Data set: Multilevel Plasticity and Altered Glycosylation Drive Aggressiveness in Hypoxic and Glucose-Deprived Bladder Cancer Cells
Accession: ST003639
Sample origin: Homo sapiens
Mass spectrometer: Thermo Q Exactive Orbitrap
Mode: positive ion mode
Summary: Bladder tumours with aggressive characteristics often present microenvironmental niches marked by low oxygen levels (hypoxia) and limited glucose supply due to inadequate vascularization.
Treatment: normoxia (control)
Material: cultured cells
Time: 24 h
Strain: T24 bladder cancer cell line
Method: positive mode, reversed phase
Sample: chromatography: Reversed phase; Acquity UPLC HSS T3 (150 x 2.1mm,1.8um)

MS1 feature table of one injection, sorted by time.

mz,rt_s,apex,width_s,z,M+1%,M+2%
140.0680,53,1.1e5,11,-,-,-
110.0604,53,8.0e4,274,-,-,-
128.1435,54,2.6e5,6,-,-,-
136.1120,54,2.5e5,10,-,-,-
136.0159,54,2.0e5,10,-,-,-
86.0606,54,9.9e4,85,-,-,-
83.0610,54,7.8e4,13,-,-,-
109.0764,54,6.3e4,13,-,-,-
217.1044,56,3.0e5,8,-,-,-
121.0283,56,1.4e5,17,-,-,-
195.1226,56,6.8e4,9,-,-,-
229.9065,57,2.3e5,9,-,-,-
252.1088,57,1.9e5,8,-,-,-
156.9840,57,1.4e5,12,-,-,-
163.9559,57,1.3e5,9,-,-,-
232.1541,57,1.3e5,6,-,-,-
230.9843,57,1.2e5,5,-,-,-
173.9565,57,1.2e5,12,-,-,-
130.1591,57,9.7e4,13,-,-,-
251.8884,57,9.7e4,8,-,-,-
99.0128,57,9.3e4,16,-,-,-
231.9036,57,7.9e4,5,-,-,-
190.9896,57,7.4e4,7,-,-,-
139.0196,57,6.8e4,14,-,-,-
218.9841,58,3.0e5,13,-,-,-
192.9331,58,2.3e5,22,-,-,-
291.9065,58,2.2e5,9,-,-,-
171.9594,58,2.2e5,18,-,-,-
136.9311,58,2.0e5,22,-,-,-
203.0066,58,1.6e5,12,-,-,-
141.0063,58,1.4e5,16,-,-,-
275.9343,58,1.3e5,6,-,-,-
170.0124,58,1.2e5,9,-,-,-
272.8621,58,1.1e5,10,-,-,-
117.9548,58,1.1e5,12,-,-,-
126.9825,58,9.8e4,10,-,-,-
256.8896,58,8.5e4,8,-,-,-
191.9345,58,7.9e4,16,-,-,-
133.9680,58,7.1e4,12,-,-,-
143.0037,58,6.9e4,9,-,-,-
